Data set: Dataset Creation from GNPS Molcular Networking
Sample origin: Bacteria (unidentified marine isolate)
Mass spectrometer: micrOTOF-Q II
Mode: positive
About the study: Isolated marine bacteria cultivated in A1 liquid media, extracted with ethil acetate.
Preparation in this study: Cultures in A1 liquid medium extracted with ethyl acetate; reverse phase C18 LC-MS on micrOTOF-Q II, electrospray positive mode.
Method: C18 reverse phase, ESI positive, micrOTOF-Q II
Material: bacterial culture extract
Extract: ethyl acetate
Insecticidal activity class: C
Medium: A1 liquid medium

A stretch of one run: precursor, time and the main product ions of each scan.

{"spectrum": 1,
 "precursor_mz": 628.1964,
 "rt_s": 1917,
 "mz": [371.103,355.072,372.104,356.072,299.065,445.121,373.099,429.090,357.069,285.012,297.083,281.051,430.090,446.121],
 "RelativeIntensity": [999,800,399,291,277,263,259,233,170,160,160,159,109,108]}

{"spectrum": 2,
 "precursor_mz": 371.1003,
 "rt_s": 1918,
 "mz": [369.397,285.004,355.074,368.396,268.981,267.000,286.025,281.054,369.164,356.082,287.003,269.267,297.167,116.123],
 "RelativeIntensity": [999,197,165,126,83,79,65,51,46,45,44,39,39,38]}

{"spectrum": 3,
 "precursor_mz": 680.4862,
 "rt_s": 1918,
 "mz": [339.327,133.083,671.976,117.091,353.217,546.839,672.472,547.336,309.193,441.268,678.464,383.348,376.803,538.335],
 "RelativeIntensity": [999,963,859,779,743,590,539,464,462,454,448,431,397,397]}

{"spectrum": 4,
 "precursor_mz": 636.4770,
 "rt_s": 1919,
 "mz": [355.074,117.089,291.214,349.259,297.275,634.147,407.299,283.258,465.341,311.292,408.302,375.104,374.097,262.186],
 "RelativeIntensity": [999,863,743,687,672,622,543,462,394,350,310,307,289,240]}

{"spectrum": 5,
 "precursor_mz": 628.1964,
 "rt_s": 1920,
 "mz": [371.102,355.071,372.103,299.065,356.071,445.120,373.098,429.089,285.011,357.069,297.083,281.052,446.122,430.090],
 "RelativeIntensity": [999,770,390,309,291,246,241,231,198,175,157,134,107,95]}

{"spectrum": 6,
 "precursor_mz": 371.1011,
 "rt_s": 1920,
 "mz": [369.407,355.067,285.012,368.407,356.069,369.264,268.983,269.263,286.003,266.996,299.044,301.257,269.986,268.001],
 "RelativeIntensity": [999,221,163,156,100,85,77,58,51,46,46,41,38,37]}

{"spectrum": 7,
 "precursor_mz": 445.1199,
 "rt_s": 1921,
 "mz": [359.029,443.346,91.050,286.182,396.364,339.950,104.066,382.052,107.059,414.297,271.112,261.192,95.077,109.061],
 "RelativeIntensity": [999,857,256,256,241,237,232,232,223,218,213,208,204,204]}

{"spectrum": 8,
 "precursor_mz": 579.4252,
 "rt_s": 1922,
 "mz": [133.086,357.335,313.308,353.217,117.088,309.193,265.165,397.244,450.274,371.228,327.203,503.312,314.314,283.174],
 "RelativeIntensity": [999,811,806,591,500,426,383,333,251,246,220,218,214,209]}

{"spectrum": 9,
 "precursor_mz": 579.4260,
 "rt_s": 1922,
 "mz": [133.084,313.310,357.337,309.193,353.219,117.090,397.241,265.167,327.203,441.268,314.315,547.334,283.174,450.273],
 "RelativeIntensity": [999,810,588,432,425,297,243,191,186,174,169,167,166,157]}

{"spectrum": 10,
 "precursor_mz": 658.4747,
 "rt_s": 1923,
 "mz": [133.085,656.536,658.483,383.351,339.328,111.114,309.192,353.214,295.688,95.085,117.089,377.300,650.463,265.162],
 "RelativeIntensity": [999,724,650,617,595,507,483,442,395,380,367,362,355,351]}

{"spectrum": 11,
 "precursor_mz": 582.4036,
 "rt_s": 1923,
 "mz": [133.085,313.310,357.334,327.202,117.093,353.213,309.194,377.214,421.240,314.315,283.179,569.317,265.175,547.342],
 "RelativeIntensity": [999,685,367,300,288,250,227,219,219,215,213,198,160,156]}

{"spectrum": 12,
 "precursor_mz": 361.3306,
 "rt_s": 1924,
 "mz": [108.046,107.084,121.118,345.273,106.034,124.074,345.144,96.035,318.124,359.285,278.061,310.124,324.350,116.047],
 "RelativeIntensity": [999,394,225,225,220,220,215,210,200,195,179,179,179,174]}

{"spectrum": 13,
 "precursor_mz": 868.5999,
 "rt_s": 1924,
 "mz": [309.278,853.590,868.590,352.244,341.344,515.138,499.321,95.077,611.514,804.564,119.078,307.259,345.190,290.251],
 "RelativeIntensity": [999,347,321,210,203,195,188,181,181,181,166,166,166,162]}

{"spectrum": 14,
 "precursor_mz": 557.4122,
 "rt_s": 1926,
 "mz": [554.549,555.551,133.085,313.305,309.192,117.089,357.331,353.216,547.335,428.262,283.175,397.244,265.164,314.310],
 "RelativeIntensity": [999,805,380,232,229,210,201,150,150,144,128,121,110,97]}

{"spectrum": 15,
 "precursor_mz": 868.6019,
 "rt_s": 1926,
 "mz": [171.134,852.624,309.282,386.882,450.475,172.149,688.135,101.062,357.765,320.748,335.761,109.096,285.028,342.772],
 "RelativeIntensity": [999,819,570,523,507,476,476,429,421,398,390,375,375,367]}

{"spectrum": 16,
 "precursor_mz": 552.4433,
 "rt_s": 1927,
 "mz": [297.278,550.628,311.294,283.259,549.616,298.304,109.096,270.277,535.421,550.373,343.225,536.446,284.268,299.336],
 "RelativeIntensity": [999,917,256,166,154,119,76,65,52,37,33,32,32,32]}

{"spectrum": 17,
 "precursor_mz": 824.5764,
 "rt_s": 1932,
 "mz": [824.578,808.549,809.537,171.141,227.203,328.744,430.805,401.830,431.259,299.718,309.269,137.056,808.724,380.263],
 "RelativeIntensity": [999,101,89,83,63,51,46,38,36,35,34,34,34,33]}

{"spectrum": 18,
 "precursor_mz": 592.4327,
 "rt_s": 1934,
 "mz": [339.330,133.086,309.187,383.351,109.099,111.114,353.223,97.097,117.093,485.293,592.427,265.164,459.289,283.171],
 "RelativeIntensity": [999,892,872,816,814,750,666,656,628,605,600,549,539,501]}

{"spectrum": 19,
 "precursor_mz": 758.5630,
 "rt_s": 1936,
 "mz": [758.574,741.525,742.535,103.040,101.059,756.574,277.712,369.371,117.092,311.336,265.171,280.187,507.354,357.348],
 "RelativeIntensity": [999,112,105,98,78,67,61,56,50,50,45,43,41,41]}

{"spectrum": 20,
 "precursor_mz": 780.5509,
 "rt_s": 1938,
 "mz": [780.547,763.506,171.138,764.516,109.102,227.197,765.543,111.050,427.407,133.089,127.104,774.928,291.203,383.289],
 "RelativeIntensity": [999,82,74,73,33,33,30,28,20,18,17,16,16,15]}

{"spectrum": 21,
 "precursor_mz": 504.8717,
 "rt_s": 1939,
 "mz": [293.276,275.235,134.047,319.203,502.409,342.287,432.281,158.053,105.073,157.117,280.179,359.194,455.511,340.264],
 "RelativeIntensity": [999,965,930,896,879,792,792,758,741,741,741,706,706,689]}

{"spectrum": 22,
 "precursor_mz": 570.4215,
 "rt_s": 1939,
 "mz": [353.216,371.229,133.086,97.094,339.325,309.195,568.477,383.355,327.211,109.097,111.048,551.449,547.337,553.435],
 "RelativeIntensity": [999,864,757,731,661,606,493,467,456,430,401,390,369,366]}

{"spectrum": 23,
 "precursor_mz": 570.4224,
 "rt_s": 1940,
 "mz": [133.086,371.233,309.192,329.299,111.120,503.317,109.100,397.242,353.215,339.332,327.206,117.087,425.339,553.466],
 "RelativeIntensity": [999,604,554,507,432,432,424,419,403,374,298,252,247,245]}

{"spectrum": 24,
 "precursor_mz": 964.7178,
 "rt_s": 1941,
 "mz": [964.720,948.694,949.673,109.095,947.676,133.087,111.119,117.091,357.343,469.832,398.249,441.276,961.936,299.287],
 "RelativeIntensity": [999,170,84,68,67,53,47,43,36,35,33,31,29,29]}

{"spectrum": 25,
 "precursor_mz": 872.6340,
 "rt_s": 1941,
 "mz": [314.743,310.252,291.208,171.140,277.184,370.302,813.456,354.326,309.284,746.522,320.248,351.241,312.371,318.210],
 "RelativeIntensity": [999,891,753,722,707,707,707,692,661,661,645,645,630,599]}

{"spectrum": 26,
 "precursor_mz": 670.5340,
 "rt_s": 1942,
 "mz": [670.535,653.500,287.252,283.261,668.598,301.275,403.343,345.299,103.043,654.494,291.218,421.343,313.302,312.288],
 "RelativeIntensity": [999,305,271,240,225,176,173,166,112,98,95,85,84,82]}

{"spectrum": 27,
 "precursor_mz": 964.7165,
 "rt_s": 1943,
 "mz": [964.715,133.086,948.688,949.704,117.093,111.113,947.670,357.336,97.094,960.527,724.441,115.069,127.146,353.223],
 "RelativeIntensity": [999,259,162,93,40,34,33,29,23,23,22,21,19,17]}

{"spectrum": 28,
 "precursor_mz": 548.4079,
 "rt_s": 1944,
 "mz": [298.345,309.282,297.279,546.468,529.363,133.082,296.334,383.342,339.320,309.184,310.289,406.251,353.209,459.286],
 "RelativeIntensity": [999,704,422,369,365,356,356,299,282,278,273,256,243,240]}

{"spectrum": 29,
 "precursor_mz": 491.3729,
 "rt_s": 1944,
 "mz": [489.430,491.376,459.289,97.097,313.315,283.254,103.054,397.263,309.202,362.216,460.280,331.319,327.216,119.081],
 "RelativeIntensity": [999,971,901,591,542,521,500,464,415,394,387,359,331,324]}

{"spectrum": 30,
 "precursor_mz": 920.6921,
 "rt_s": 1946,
 "mz": [387.278,369.259,905.655,388.275,427.306,370.248,549.334,265.243,133.085,457.418,904.664,531.334,287.196,409.282],
 "RelativeIntensity": [999,375,333,291,190,153,146,112,102,102,102,101,99,99]}
